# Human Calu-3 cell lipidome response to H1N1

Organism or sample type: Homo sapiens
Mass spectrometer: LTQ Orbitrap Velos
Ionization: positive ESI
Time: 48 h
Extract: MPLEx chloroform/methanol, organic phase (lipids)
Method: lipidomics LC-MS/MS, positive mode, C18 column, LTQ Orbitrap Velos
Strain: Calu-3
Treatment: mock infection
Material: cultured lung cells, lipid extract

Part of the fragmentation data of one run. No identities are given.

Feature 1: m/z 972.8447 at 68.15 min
#m/e	int %
106.0460	5
118.9102	5
184.0730	100
300.0141	21
313.2724	16
390.0365	7
508.8548	6
531.7716	5
574.4530	7
730.8040	6

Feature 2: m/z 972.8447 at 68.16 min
#m/e	int %
464.3075	21
574.4720	100
648.7397	19
690.5173	20
718.5779	24
744.5714	19
912.5281	47
913.9348	20
953.9196	52
954.9321	71

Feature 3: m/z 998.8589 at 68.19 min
#m/e	int %
313.3210	47
427.3991	12
537.6404	100
555.5786	49
563.5255	18
581.5322	8
739.6691	13
833.1647	7
963.7905	10
981.0789	20

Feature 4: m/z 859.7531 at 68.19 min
#m/e	int %
184.0732	100
185.0768	25
186.0776	13

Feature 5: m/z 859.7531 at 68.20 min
#m/e	int %
183.9753	100
185.0471	32
186.0640	13
559.5675	5
575.4115	5
603.5885	13
718.0463	9
718.7490	65
841.8978	10
842.8157	11

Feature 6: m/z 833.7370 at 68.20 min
#m/e	int %
184.0730	100
185.0766	30
186.0775	20

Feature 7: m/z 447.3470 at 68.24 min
#m/e	int %
99.1049	7
141.0400	52
149.0356	6
289.0272	100
307.1872	20
429.2708	8

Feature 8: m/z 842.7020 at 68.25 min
#m/e	int %
184.0586	100
251.2903	29
566.5496	29
574.9504	33
595.7322	29
601.9489	28
719.7968	66
755.8092	28
824.6445	87
826.0240	39

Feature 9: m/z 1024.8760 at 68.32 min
#m/e	int %
339.3720	17
388.1053	12
427.3394	17
563.6493	100
581.6025	40
765.5638	8
964.7179	7
990.0382	16
1006.1039	19
1007.1465	33

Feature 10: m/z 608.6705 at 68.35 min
#m/e	int %
495.5984	7
496.4223	17
551.1256	12
552.3780	100
553.3107	4
590.7644	6
591.4083	4

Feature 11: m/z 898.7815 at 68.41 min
#m/e	int %
184.0058	100
464.3904	25
467.4895	22
492.3343	33
595.5296	20
617.6038	35
626.6734	28
839.5931	44
879.8126	28
880.9579	32

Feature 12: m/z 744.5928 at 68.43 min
#m/e	int %
184.0277	35
293.2665	32
349.2809	40
377.3336	100
405.3849	27
433.4173	49
669.7113	40
684.6381	21
687.6932	16
725.7815	29

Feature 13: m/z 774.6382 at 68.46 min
#m/e	int %
184.1176	100
185.0938	15
239.2788	14
435.3212	14
452.4067	29
518.3411	39
731.5310	16
740.4198	15
756.8386	23
768.6628	16

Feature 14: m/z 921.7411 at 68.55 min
#m/e	int %
515.2645	16
574.5594	15
576.5958	39
577.6042	18
599.5887	24
601.6316	18
602.5782	17
863.7278	55
905.2362	48
905.9329	100

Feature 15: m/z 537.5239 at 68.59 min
#m/e	int %
127.1657	12
197.1613	16
222.1548	13
235.2573	17
281.3347	100
299.2487	16
345.3999	26
409.5009	33
481.4851	15
495.1973	20

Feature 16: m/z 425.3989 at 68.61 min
#m/e	int %
71.0918	15
127.1677	69
141.0828	50
151.1245	14
155.1600	38
169.1976	43
185.0770	45
225.2760	68
281.2115	100
407.2463	15

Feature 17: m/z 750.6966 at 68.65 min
#m/e	int %
184.0715	34
185.0816	12
364.3380	24
390.2234	37
451.3416	71
465.4367	18
479.5836	13
589.5468	69
732.7271	36
733.6901	100

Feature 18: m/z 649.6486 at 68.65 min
#m/e	int %
155.1443	21
183.1389	38
211.1506	38
239.2025	51
267.2194	41
297.3196	73
337.3917	37
339.3862	21
375.4261	73
393.3518	100

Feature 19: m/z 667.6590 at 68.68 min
#m/e	int %
243.1797	38
277.0818	27
381.3804	57
543.4828	38
569.3139	32
583.5891	29
611.7029	31
626.2477	62
649.7925	100
658.1420	42

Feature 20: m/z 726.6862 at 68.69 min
#m/e	int %
197.0787	14
364.3634	27
390.3908	15
425.4780	11
453.4965	29
565.6311	30
667.6250	19
691.7249	23
708.5656	39
709.6826	100

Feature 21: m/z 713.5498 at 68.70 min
#m/e	int %
197.0417	100
237.1608	8
461.4873	9
503.6103	11
517.5005	12
529.6371	12
603.5534	13
631.6102	12
681.6400	20
695.6838	20

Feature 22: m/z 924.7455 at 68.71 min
#m/e	int %
467.4334	41
493.4548	43
509.4363	37
577.5111	100
597.5671	48
643.5917	54
671.6254	41
737.7036	36
765.7509	33
907.9065	64

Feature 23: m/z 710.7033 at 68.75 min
#m/e	int %
453.4927	3
551.7644	4
565.6592	3
612.6628	3
652.4946	4
674.8464	3
678.7739	4
692.6941	13
693.6539	14
710.7128	100

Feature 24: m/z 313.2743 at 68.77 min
#m/e	int %
109.0350	9
111.1438	4
123.1260	6
137.0556	6
139.1813	3
151.1832	4
221.2706	5
239.2498	51
257.2281	47
313.2708	100

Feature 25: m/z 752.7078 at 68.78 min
#m/e	int %
361.3159	21
364.3381	37
391.4226	17
392.4389	49
629.7115	22
654.4873	61
693.5797	45
709.6310	98
734.6158	100
735.6747	59

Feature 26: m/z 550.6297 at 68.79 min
#m/e	int %
211.1699	29
212.2614	15
237.1886	22
239.2184	48
265.3059	45
266.2607	55
314.2362	11
322.3363	17
476.4711	18
495.2801	100

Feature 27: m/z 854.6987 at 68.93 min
#m/e	int %
184.1342	76
524.5923	56
549.5378	21
550.5597	21
598.5405	30
599.5789	25
625.6599	34
626.6867	35
795.7786	58
836.8595	100

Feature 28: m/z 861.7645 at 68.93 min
#m/e	int %
174.8088	9
184.0731	62
193.8741	12
331.9005	13
438.2030	12
498.3861	14
567.5807	11
795.6794	11
799.6700	100

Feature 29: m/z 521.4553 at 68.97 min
#m/e	int %
123.0131	3
135.0637	3
183.1336	5
211.1449	8
219.1461	4
237.1544	13
265.2221	11
285.2907	6
447.5231	3
521.4624	100

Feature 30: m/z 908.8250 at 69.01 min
#m/e	int %
184.0729	100
185.0766	17
186.0776	5
283.2630	15
311.2936	10
563.5018	9
